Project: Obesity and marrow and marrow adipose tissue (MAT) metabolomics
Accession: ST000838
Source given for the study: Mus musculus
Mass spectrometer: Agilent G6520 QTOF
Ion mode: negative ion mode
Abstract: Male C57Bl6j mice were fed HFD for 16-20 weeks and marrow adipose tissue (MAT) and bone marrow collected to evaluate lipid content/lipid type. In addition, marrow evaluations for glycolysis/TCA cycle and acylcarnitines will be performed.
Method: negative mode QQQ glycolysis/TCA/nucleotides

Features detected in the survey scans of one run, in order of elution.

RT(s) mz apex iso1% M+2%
1450 419.278 8.3e2 - -
1450 671.348 7.9e2 - -
1452 348.882 9.0e2 - -
1453 309.108 7.5e2 - -
1454 214.917 9.9e2 - -
1456 119.018 1.2e3 - -
1456 352.862 1.1e3 - -
1457 491.275 9.3e2 - -
1458 339.037 1.5e3 - -
1459 446.243 1.1e3 - -
1459 516.289 7.6e2 - -
1460 194.907 1.0e3 - -
1460 500.846 7.5e2 - -
1461 419.215 8.7e2 - -
1461 403.004 7.8e2 - -
1462 211.935 1.3e3 - -
1464 261.058 8.0e2 - -
1465 309.105 1.0e3 - -
1466 329.927 1.1e3 - -
1466 326.023 8.8e2 - -
1466 192.072 7.8e2 - -
1466 502.269 7.7e2 - -
1467 255.826 1.0e3 - -
1467 416.273 8.6e2 - -
1467 531.305 7.5e2 - -
1468 347.093 9.7e2 - -
1468 637.338 8.0e2 - -
1469 490.287 1.1e3 - -
1469 209.067 9.8e2 - -
1469 367.891 9.4e2 - -
1469 390.255 9.1e2 - -
1470 368.888 9.1e2 - -
1471 294.893 1.5e3 - -
1471 505.284 1.3e3 - -
1471 534.812 8.4e2 - -
1472 506.305 8.2e2 - -
1473 260.923 1.6e3 - -
1473 418.236 1.0e3 - -
1473 499.286 8.2e2 - -
1474 446.241 9.0e2 - -
1474 578.822 8.8e2 - -
1474 372.870 8.1e2 - -
1475 447.270 8.7e2 - -
1476 255.827 9.4e2 - -
1477 534.817 9.3e2 37 -
1478 504.301 1.4e3 - -
1478 257.824 8.5e2 - -
1478 532.319 7.9e2 - -
1479 418.229 1.0e3 - -
1479 477.275 8.9e2 - -
1479 673.350 8.4e2 - -
1480 444.870 1.1e3 - -
1480 233.062 1.0e3 - -
1480 439.878 8.5e2 - -
1481 505.286 1.4e3 - -
1482 272.891 8.8e2 - -
1483 440.877 1.6e3 - -
1484 248.046 8.6e2 - -
1484 275.111 7.5e2 - -
1485 253.025 1.0e3 - -
1485 460.244 7.6e2 - -
1486 517.284 7.9e2 - -
1486 344.001 7.8e2 - -
1487 473.278 1.1e3 - -
1487 174.062 9.7e2 - -
1487 257.822 7.5e2 - -
1488 477.269 9.2e2 - -
1489 233.062 1.0e3 - -
1490 212.933 1.2e3 - -
1491 119.017 1.1e3 - -
1492 473.270 1.1e3 - -
1492 329.094 7.9e2 - -
1493 261.060 1.0e3 - -
1494 408.285 9.1e2 - -
1495 464.274 8.7e2 - -
1495 356.998 8.6e2 - -
1497 418.234 9.7e2 - -
1498 473.277 1.0e3 - -
1499 434.300 9.7e2 - -
1500 529.297 9.1e2 - -
1500 248.049 7.9e2 - -
1500 447.271 7.7e2 - -
1503 194.908 1.0e3 - -
1503 490.290 1.0e3 - -
1503 194.937 8.2e2 - -
1504 501.269 1.3e3 - -
1504 490.282 9.6e2 - -
1505 329.926 1.2e3 - -
1505 233.062 9.8e2 - -
1510 449.294 9.1e2 - -
1510 464.272 9.0e2 - -
1511 505.287 9.6e2 - -
1511 275.222 9.4e2 - -
1512 212.932 1.2e3 - -
1513 531.298 8.3e2 - -
1516 430.839 8.0e2 - -
1517 504.303 1.2e3 - -
1517 248.049 1.0e3 - -
1517 402.999 7.6e2 - -
1518 209.066 9.2e2 - -
1521 456.834 9.4e2 - -
1523 230.919 1.1e3 - -
1525 253.023 1.1e3 - -
1525 472.251 9.6e2 - -
1525 449.292 8.7e2 - -
1527 534.812 9.8e2 - -
1527 490.283 9.3e2 - -
1528 352.861 1.3e3 - -
1528 211.936 1.1e3 - -
1532 578.820 9.4e2 42 -
1532 272.888 8.0e2 - -
1535 491.276 8.3e2 - -
1535 475.846 8.2e2 - -
1535 502.266 7.5e2 - -
1537 446.245 9.2e2 - -
1538 261.061 8.9e2 - -
1539 253.023 1.1e3 - -
1540 504.300 1.1e3 - -
1540 119.015 9.7e2 - -
1541 352.862 1.0e3 - -
1541 197.808 9.8e2 - -
1543 500.843 9.5e2 31 -
1543 505.288 9.4e2 - -
1543 513.294 9.1e2 - -
1543 345.098 8.2e2 - -
1543 418.244 7.8e2 - -
1545 214.917 9.2e2 - -
1547 635.356 8.2e2 - -
1547 289.101 8.0e2 - -
1548 272.884 9.1e2 - -
1550 529.295 9.0e2 - -
1551 530.317 7.8e2 - -
1553 331.923 1.5e3 - -
1555 534.814 9.4e2 - -
1556 380.910 1.1e3 - -
1556 515.291 9.4e2 - -
1557 352.861 1.3e3 - -
1557 177.042 9.4e2 - -
1559 518.854 1.1e3 - -
1560 356.998 9.4e2 - -
1560 530.325 8.6e2 - -
1562 275.223 8.7e2 - -
1564 449.294 8.0e2 - -
1565 473.281 1.0e3 - -
1565 464.271 7.7e2 - -
1566 119.017 1.0e3 - -
1566 255.826 8.5e2 - -
1568 398.867 1.3e3 24 -
1569 173.077 9.2e2 - -
1571 233.062 1.0e3 - -
1574 395.872 1.4e3 - -
1576 472.252 7.9e2 - -
1577 331.923 1.3e3 - -
1577 504.303 1.0e3 - -
1578 442.871 1.5e3 - -
1579 449.291 8.0e2 - -
1582 372.871 8.0e2 - -
1584 261.059 1.3e3 - -
1584 309.105 1.0e3 - -
1584 444.869 7.5e2 - -
1586 256.239 9.5e2 - -
1586 517.279 9.0e2 - -
1587 156.948 1.7e3 - -
1587 293.895 1.5e3 - -
1587 502.261 8.2e2 - -
1587 449.297 7.7e2 - -
1587 193.057 7.7e2 - -
1588 530.319 1.1e3 - -
1588 235.926 8.5e2 - -
1589 339.036 1.5e3 - -
1590 260.923 1.6e3 - -
1591 284.271 8.2e2 - -
1593 439.879 1.0e3 - -
1594 119.018 1.3e3 - -
1594 472.248 1.2e3 - -
1595 315.906 8.6e2 - -
1597 486.258 1.2e3 - -
1598 637.349 8.5e2 - -
1599 332.142 8.5e2 - -
1599 289.104 7.6e2 - -
1601 432.267 8.5e2 - -
1601 380.915 7.6e2 - -
1603 477.274 1.5e3 - -
1603 447.279 1.4e3 - -
1603 673.347 1.2e3 - -
1604 432.263 1.3e3 - -
1604 192.072 9.2e2 - -
1604 250.979 8.4e2 - -
1606 212.932 1.1e3 - -
1606 420.237 1.0e3 - -
1606 445.294 9.1e2 - -
1606 256.240 8.7e2 - -
1606 194.923 8.0e2 - -
1607 285.102 7.9e2 - -
1608 331.105 1.3e3 - -
1608 518.289 8.4e2 - -
1609 485.267 1.0e3 - -
1609 636.358 9.1e2 - -
1610 450.314 1.4e3 - -
1610 448.272 8.6e2 - -
